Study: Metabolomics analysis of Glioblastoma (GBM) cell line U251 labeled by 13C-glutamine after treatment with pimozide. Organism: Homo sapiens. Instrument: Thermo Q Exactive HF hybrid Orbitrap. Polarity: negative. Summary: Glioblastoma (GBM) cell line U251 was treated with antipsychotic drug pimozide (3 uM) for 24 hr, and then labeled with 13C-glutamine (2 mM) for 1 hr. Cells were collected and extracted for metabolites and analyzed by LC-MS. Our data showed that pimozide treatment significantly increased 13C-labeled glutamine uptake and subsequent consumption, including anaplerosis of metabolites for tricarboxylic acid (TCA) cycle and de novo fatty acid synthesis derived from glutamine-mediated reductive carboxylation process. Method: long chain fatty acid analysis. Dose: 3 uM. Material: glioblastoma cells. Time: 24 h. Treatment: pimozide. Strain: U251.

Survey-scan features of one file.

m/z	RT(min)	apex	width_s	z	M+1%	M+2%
524.277	5.04	6.0e5	0	-	-	-
528.208	5.04	5.4e5	2	-	-	-
297.244	5.04	1.9e5	1	-	-	-
214.049	5.04	1.5e5	0	-	-	-
271.228	5.04	1.4e5	0	-	-	-
518.182	5.04	1.9e5	2	-	-	-
272.930	5.04	1.0e5	1	-	-	-
208.931	5.05	1.9e5	1	-	-	-
286.946	5.05	1.7e5	1	-	-	-
300.964	5.05	1.4e5	1	-	-	-
194.916	5.05	9.8e4	1	-	-	-
276.111	5.05	6.7e5	2	2	31	-
380.907	5.05	6.6e5	1	-	-	-
396.919	5.05	6.2e5	1	1	19	54
408.937	5.05	4.5e5	1	-	-	-
201.958	5.05	4.3e5	4	-	-	-
265.148	5.05	3.9e5	1	-	-	-
198.906	5.05	3.4e5	2	-	-	-
769.501	5.05	3.4e5	1	1	51	-
392.922	5.05	3.3e5	1	-	-	-
255.088	5.05	3.3e5	2	-	-	-
351.902	5.05	3.1e5	2	-	-	-
378.907	5.05	3.0e5	1	-	-	-
217.003	5.05	3.0e5	2	-	-	-
336.894	5.05	2.2e5	1	-	-	-
575.213	5.05	2.1e5	1	-	-	-
719.489	5.05	2.1e5	1	-	-	-
620.170	5.05	2.1e5	1	-	-	-
793.504	5.05	1.9e5	1	-	-	-
412.935	5.05	1.7e5	1	-	-	-
406.936	5.05	1.7e5	1	-	-	-
335.886	5.05	1.7e5	1	-	-	-
717.470	5.05	1.6e5	1	-	-	-
293.180	5.05	1.6e5	1	-	-	-
766.540	5.05	1.6e5	1	-	-	-
363.921	5.05	1.6e5	1	-	-	-
368.890	5.05	1.5e5	1	-	-	-
340.895	5.05	1.4e5	1	-	-	-
188.972	5.05	1.4e5	1	-	-	-
364.926	5.05	1.4e5	1	-	-	-
206.945	5.05	1.4e5	1	-	-	-
325.185	5.05	1.3e5	1	-	-	-
366.925	5.05	1.3e5	1	-	-	-
230.980	5.05	1.3e5	1	-	-	-
368.925	5.05	1.2e5	1	-	-	-
288.948	5.05	1.2e5	1	-	-	-
225.934	5.05	1.2e5	2	-	-	-
322.881	5.05	1.2e5	1	-	-	-
364.892	5.05	1.1e5	1	-	-	-
200.961	5.05	1.1e5	2	-	-	-
519.148	5.05	1.1e5	1	-	-	-
309.172	5.05	1.0e5	1	-	-	-
241.218	5.05	1.0e5	1	-	-	-
239.060	5.05	9.6e4	1	-	-	-
213.056	5.05	9.0e4	1	-	-	-
768.560	5.05	8.9e4	1	-	-	-
317.007	5.05	8.9e4	1	-	-	-
558.201	5.05	8.8e4	1	-	-	-
421.227	5.05	8.7e4	1	-	-	-
636.186	5.05	6.5e5	1	1	42	42
743.486	5.05	6.4e5	1	1	43	-
553.229	5.05	6.2e5	2	1	33	-
478.696	5.05	6.0e5	2	2	69	-
204.904	5.05	5.6e5	3	-	-	-
771.517	5.05	5.6e5	1	1	42	-
742.539	5.05	5.1e5	1	-	-	-
382.903	5.05	4.7e5	1	-	-	-
634.182	5.05	4.2e5	1	1	40	-
709.312	5.05	4.2e5	2	2	104	-
222.956	5.05	3.8e5	1	-	-	-
202.987	5.05	3.6e5	1	-	-	-
410.934	5.05	3.4e5	1	-	-	-
352.910	5.05	3.4e5	1	-	-	-
744.554	5.05	3.4e5	1	-	-	-
622.168	5.05	3.1e5	1	1	46	36
349.903	5.05	2.8e5	1	-	-	-
350.911	5.05	2.6e5	1	-	-	-
384.902	5.05	2.5e5	1	-	-	-
338.894	5.05	2.5e5	1	-	-	-
366.892	5.05	2.4e5	2	-	-	-
200.904	5.05	2.3e5	1	-	-	-
223.020	5.05	2.2e5	1	-	-	-
354.910	5.05	2.0e5	1	-	-	-
271.155	5.05	2.0e5	3	-	-	-
365.917	5.05	1.9e5	1	-	-	-
216.965	5.05	1.9e5	1	-	-	-
231.968	5.05	1.5e5	1	-	-	-
794.573	5.05	1.5e5	1	-	-	-
561.146	5.05	1.3e5	3	-	-	-
189.957	5.05	4.2e5	3	-	-	-
202.904	5.05	3.6e5	3	-	-	-
183.006	5.05	3.6e5	1	-	-	-
209.005	5.05	3.0e5	2	-	-	-
281.143	5.05	2.9e5	2	-	-	-
203.905	5.05	2.4e5	1	-	-	-
206.906	5.05	2.0e5	2	-	-	-
292.990	5.05	1.9e5	2	-	-	-
201.905	5.05	3.5e5	3	-	-	-
181.010	5.05	2.8e5	2	-	-	-
247.983	5.05	2.7e5	2	-	-	-
241.073	5.05	2.6e5	1	-	-	-
193.952	5.05	2.5e5	3	-	-	-
209.963	5.05	2.1e5	1	-	-	-
337.888	5.05	1.8e5	1	-	-	-
221.025	5.05	1.8e5	2	-	-	-
485.701	5.05	1.5e5	1	-	-	-
233.967	5.06	3.5e5	3	-	-	-
194.989	5.06	2.5e5	3	-	-	-
283.119	5.06	1.9e5	2	-	-	-
431.226	5.06	8.7e4	2	-	-	-
289.994	5.06	1.1e5	3	-	-	-
275.977	5.06	1.0e5	4	-	-	-
207.009	5.06	2.7e5	2	-	-	-
251.974	5.06	1.7e5	1	-	-	-
207.968	5.06	4.5e5	3	-	-	-
492.207	5.06	2.1e5	2	-	-	-
237.958	5.06	1.9e5	1	-	-	-
301.111	5.06	1.6e5	2	-	-	-
195.948	5.06	1.0e5	3	-	-	-
267.934	5.06	9.6e4	2	-	-	-
262.993	5.06	9.2e4	3	-	-	-
227.202	5.07	4.0e5	5	-	-	-
560.145	5.07	3.5e5	3	-	-	-
282.252	5.07	2.4e5	5	-	-	-
192.993	5.07	2.0e5	2	-	-	-
211.918	5.07	1.2e5	3	-	-	-
212.659	5.07	2.2e5	0	-	-	-
253.919	5.07	2.0e5	1	-	-	-
219.951	5.07	1.9e5	3	-	-	-
187.942	5.07	1.0e5	5	-	-	-
475.208	5.08	2.0e5	7	-	-	-
256.237	5.08	2.7e5	9	-	-	-
180.974	5.08	1.0e5	6	-	-	-
197.903	5.08	8.7e4	8	-	-	-
301.166	5.08	1.8e5	3	-	-	-
249.942	5.09	5.6e5	12	-	-	-
239.129	5.09	2.2e5	3	-	-	-
279.233	5.09	1.7e5	4	-	-	-
239.903	5.09	9.9e4	3	-	-	-
271.192	5.09	1.8e5	3	-	-	-
742.538	5.09	9.5e4	2	-	-	-
514.283	5.10	2.0e5	2	-	-	-
283.264	5.10	4.1e5	85	-	-	-
539.812	5.11	3.6e5	1	-	-	-
464.233	5.11	1.3e5	17	-	-	-
337.213	5.11	2.3e5	3	-	-	-
490.194	5.11	2.2e5	3	-	-	-
308.998	5.12	2.2e5	1	-	-	-
223.943	5.12	1.5e5	2	-	-	-
229.145	5.13	6.8e5	7	-	-	-
477.217	5.13	1.4e5	2	-	-	-
199.134	5.14	3.6e5	12	-	-	-
463.013	5.14	1.1e5	1	-	-	-
515.230	5.15	1.6e5	6	-	-	-
304.277	5.15	9.7e4	1	-	-	-
251.202	5.15	1.1e5	2	-	-	-
329.162	5.16	1.7e5	3	-	-	-
271.192	5.16	1.4e5	1	-	-	-
215.129	5.17	1.3e5	8	-	-	-
269.140	5.17	6.8e5	11	1	20	-
279.127	5.18	2.6e5	2	-	-	-
253.077	5.19	1.9e5	2	-	-	-
254.069	5.19	1.6e5	2	-	-	-
227.129	5.19	1.6e5	6	-	-	-
319.004	5.19	1.2e5	4	-	-	-
543.225	5.19	4.8e5	23	1	15	-
463.014	5.19	1.3e5	16	-	-	-
457.456	5.19	1.1e5	1	-	-	-
536.237	5.20	1.2e5	5	-	-	-
515.230	5.21	1.6e5	1	-	-	-
311.151	5.21	1.3e5	5	-	-	-
212.658	5.22	1.3e5	1	-	-	-
185.119	5.23	3.2e5	12	-	-	-
281.143	5.23	2.2e5	3	-	-	-
251.129	5.23	1.3e5	3	-	-	-
285.000	5.23	1.1e5	5	-	-	-
608.319	5.23	1.4e5	1	-	-	-
457.456	5.24	9.8e4	4	-	-	-
219.952	5.25	1.1e5	1	-	-	-
281.176	5.26	1.9e5	6	-	-	-
518.183	5.26	1.1e5	3	-	-	-
319.003	5.26	9.1e4	5	-	-	-
212.659	5.27	1.4e5	3	-	-	-
432.230	5.27	1.2e5	3	-	-	-
560.144	5.27	1.1e5	1	-	-	-
431.227	5.28	5.3e5	7	-	-	-
276.992	5.28	1.5e5	1	-	-	-
333.019	5.28	1.2e5	5	-	-	-
202.987	5.28	1.2e5	2	-	-	-
223.134	5.28	9.3e4	4	-	-	-
279.127	5.29	2.2e5	3	-	-	-
536.240	5.29	1.2e5	2	-	-	-
239.129	5.30	1.5e5	4	-	-	-
211.098	5.31	1.9e5	8	-	-	-
255.124	5.31	4.8e5	8	-	-	-
416.022	5.31	2.0e5	16	-	-	-
273.017	5.31	1.8e5	67	-	-	-
323.014	5.32	2.1e5	168	-	-	-
195.139	5.34	1.5e5	1	-	-	-
329.177	5.35	9.6e4	3	-	-	-
